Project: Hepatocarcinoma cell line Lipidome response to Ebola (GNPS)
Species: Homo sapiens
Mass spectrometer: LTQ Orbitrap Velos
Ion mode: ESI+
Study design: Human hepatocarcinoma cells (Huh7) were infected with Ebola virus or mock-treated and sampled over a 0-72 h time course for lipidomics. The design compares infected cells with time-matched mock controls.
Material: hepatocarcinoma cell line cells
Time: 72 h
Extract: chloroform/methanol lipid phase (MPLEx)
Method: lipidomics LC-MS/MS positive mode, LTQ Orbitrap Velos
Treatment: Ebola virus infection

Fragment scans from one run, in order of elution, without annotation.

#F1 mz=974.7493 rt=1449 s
  632.6774 646
  650.6174 97
  794.8299 66
  812.7897 38
  835.8951 25
  838.7522 32
  880.8065 29
  889.8810 81
  914.6510 50
  915.8320 25
  916.7744 102
  930.6057 29
  938.8043 42
  956.8322 999

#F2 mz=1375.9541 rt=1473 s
  547.7313 219
  548.6194 525
  575.9054 304
  577.7209 595
  723.3074 238
  778.7736 347
  798.6829 271
  1115.9878 322
  1313.9353 241
  1319.6732 356
  1332.0070 272
  1342.8354 263
  1357.2095 835
  1358.3750 999

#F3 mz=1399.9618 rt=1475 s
  547.5419 196
  548.6542 236
  549.5933 273
  575.5378 196
  576.5780 235
  577.6320 235
  821.5986 246
  822.5946 788
  823.5944 857
  824.6852 631
  849.7010 187
  850.6331 691
  851.6396 999
  852.6711 659

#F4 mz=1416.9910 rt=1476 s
  565.2281 437
  569.1946 886
  819.6398 507
  823.3652 999
  824.4763 375
  840.6343 493
  851.6080 330
  852.5522 575
  868.6263 322
  870.0034 318
  1356.9906 539
  1396.1986 856
  1398.8643 818
  1399.8707 465

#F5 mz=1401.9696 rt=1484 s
  602.7610 301
  809.6154 262
  820.7014 271
  826.8958 328
  836.7173 452
  837.7383 429
  848.5289 366
  853.3781 277
  855.5271 339
  865.8070 313
  1339.5707 303
  1341.6334 362
  1342.4329 282
  1384.2789 999

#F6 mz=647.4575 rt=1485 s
  147.1171 8
  189.1643 9
  291.1149 6
  347.1778 45
  348.1809 6
  385.2298 17
  403.2407 13
  441.2927 122
  442.2957 24
  591.3969 33
  592.4013 8
  647.4594 999

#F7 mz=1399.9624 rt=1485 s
  548.3018 688
  565.1486 659
  807.5323 618
  819.4661 682
  822.5275 610
  823.5758 985
  824.5422 999
  825.4860 751
  847.5613 483
  849.4615 399
  850.5532 538
  851.5870 994
  852.7147 843
  1382.0583 634

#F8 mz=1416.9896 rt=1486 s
  613.6219 352
  823.7069 376
  826.5958 274
  843.6875 272
  869.7277 402
  878.7272 356
  1130.6566 330
  1162.8390 791
  1276.0242 300
  1327.0038 542
  1357.0878 692
  1358.0464 272
  1398.9916 999
  1400.0614 353

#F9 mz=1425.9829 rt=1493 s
  95.0851 70
  109.1010 27
  121.1012 45
  135.1171 33
  176.9925 48
  195.0029 42
  237.2225 36
  256.9585 119
  265.2521 33
  274.9694 999
  275.9725 40
  575.5037 490
  576.5070 492
  577.5195 38

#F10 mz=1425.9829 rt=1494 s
  575.5811 298
  576.5763 339
  577.5566 57
  822.5903 21
  831.6149 42
  832.6208 51
  849.6405 846
  850.6200 999
  851.5985 212
  878.6510 29

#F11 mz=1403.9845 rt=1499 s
  296.3094 140
  545.2137 144
  551.3361 159
  575.6540 999
  576.5271 533
  577.6348 287
  777.8693 157
  826.6305 144
  909.7145 167
  1035.4902 233
  1302.2153 165
  1359.5453 128
  1385.4857 365
  1386.5195 464

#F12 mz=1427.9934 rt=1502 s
  575.6040 167
  576.6102 329
  577.5729 258
  578.6246 131
  822.7047 74
  823.6879 83
  849.6265 348
  850.6815 703
  851.6486 999
  852.6425 640
  853.7161 135
  878.6401 73
  879.7048 120
  880.7845 86

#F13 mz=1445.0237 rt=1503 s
  570.1733 385
  575.7451 364
  598.3258 413
  847.5635 408
  849.6257 650
  850.6104 591
  851.5980 999
  852.6832 539
  867.6947 488
  868.7787 603
  869.6743 520
  871.6110 855
  1424.1318 865
  1427.2651 541

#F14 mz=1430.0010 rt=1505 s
  576.5083 415
  577.6042 231
  578.6543 474
  579.5698 243
  835.5460 239
  849.8241 225
  851.0222 252
  851.6553 678
  852.6028 923
  853.6790 999
  854.6304 370
  855.6383 428
  1411.2061 225
  1412.3579 261

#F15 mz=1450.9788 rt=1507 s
  573.5724 67
  575.5620 333
  576.5488 78
  601.5681 339
  602.5574 93
  603.5896 79
  847.5728 216
  848.6993 95
  849.5735 890
  850.5179 256
  875.5920 999
  876.5591 281
  877.5553 215
  878.5695 62

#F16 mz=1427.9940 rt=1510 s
  575.6089 286
  576.5128 265
  577.5840 252
  578.7160 140
  823.5842 116
  835.4827 159
  847.5531 103
  849.6105 265
  850.5541 536
  851.6294 999
  852.5789 512
  853.5769 190
  879.5743 82
  1410.2255 107

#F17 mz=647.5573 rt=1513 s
  147.1169 9
  189.1642 7
  284.2945 5
  291.1149 8
  341.3051 12
  347.1775 43
  363.2881 7
  385.2281 21
  403.2406 12
  441.2920 124
  591.3983 33
  647.5533 999

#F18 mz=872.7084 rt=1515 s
  184.0192 999
  549.5417 31
  550.6139 42
  575.5891 25
  590.5607 25
  601.7251 32
  615.5247 26
  617.5959 29
  687.6772 40
  812.7054 32
  813.8156 85
  853.9495 41
  854.9037 67
  855.7876 56

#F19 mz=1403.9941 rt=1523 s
  550.5980 215
  551.5894 238
  577.5408 411
  578.6271 229
  752.7585 209
  823.6229 279
  824.6559 845
  825.6128 989
  826.6122 495
  851.6433 297
  852.7406 531
  853.6143 999
  854.7084 637
  1386.2137 408

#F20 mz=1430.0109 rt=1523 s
  192.2191 57
  256.9598 113
  274.9698 999
  275.9728 71
  276.9744 238
  527.0065 59
  550.4963 63
  575.5023 77
  576.5068 256
  577.5166 239
  578.5209 317
  579.5284 201
  580.5318 95
  980.7578 57

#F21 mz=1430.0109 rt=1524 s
  575.6276 150
  576.5863 239
  577.5589 374
  578.5969 390
  579.5869 265
  580.4857 97
  849.6107 198
  850.6117 546
  851.6123 957
  852.6031 925
  853.6169 999
  854.6700 420
  879.7069 105
  1411.4161 92

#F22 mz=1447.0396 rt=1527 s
  850.8026 132
  851.7252 140
  852.7980 183
  853.6566 762
  854.4910 267
  855.8097 178
  869.5942 279
  871.5566 999
  872.5651 736
  878.7100 139
  879.6351 122
  1078.8367 123
  1163.0483 149
  1429.2009 289

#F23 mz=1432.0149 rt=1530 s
  575.5384 479
  577.6210 323
  829.6915 322
  854.6438 575
  855.7164 430
  977.6978 301
  1063.9442 434
  1176.0040 318
  1243.6897 558
  1371.1392 768
  1372.0752 552
  1386.6261 598
  1413.4645 999
  1414.3582 541

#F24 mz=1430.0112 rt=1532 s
  575.5623 126
  576.5917 206
  577.6622 326
  578.6422 245
  579.6797 229
  603.6179 118
  826.5869 167
  849.6312 158
  850.6130 557
  851.6166 999
  852.5629 903
  853.5950 765
  854.6876 360
  855.6995 90

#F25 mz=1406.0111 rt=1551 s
  578.6405 135
  734.6131 157
  920.3507 165
  1029.5591 126
  1320.2275 140
  1344.7421 146
  1346.6812 310
  1347.8257 170
  1348.8236 333
  1363.2477 245
  1372.2513 306
  1388.3090 490
  1389.1105 798
  1390.2678 999

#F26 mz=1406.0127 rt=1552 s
  553.6236 323
  827.6343 366
  853.7689 311
  1123.7416 215
  1149.9637 248
  1227.3601 213
  1318.2146 225
  1320.7855 398
  1345.4622 236
  1347.1116 256
  1378.5374 239
  1387.4431 859
  1388.3131 613
  1389.3502 999

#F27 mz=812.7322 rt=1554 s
  513.5153 43
  539.5693 730
  540.5050 27
  541.5174 999
  549.5253 184
  567.5322 36
  627.6075 27
  795.7668 50

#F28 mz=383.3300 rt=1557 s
  107.0519 94
  123.0198 57
  137.1285 57
  149.1927 76
  157.1158 175
  163.1040 210
  211.1977 53
  247.2438 144
  253.2019 135
  257.2687 66
  285.3226 57
  323.1682 138
  327.1841 262
  365.4411 999

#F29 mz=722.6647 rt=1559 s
  311.3076 155
  313.3107 100
  339.3274 298
  423.4363 373
  449.5186 91
  451.4596 271
  595.4097 62
  596.5341 79
  663.6407 36
  686.7432 24
  687.7828 999
  703.9009 37
  704.8488 129
  705.7622 800

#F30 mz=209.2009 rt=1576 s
  149.0417 999
  167.0683 443
  182.1695 54
  191.0557 845
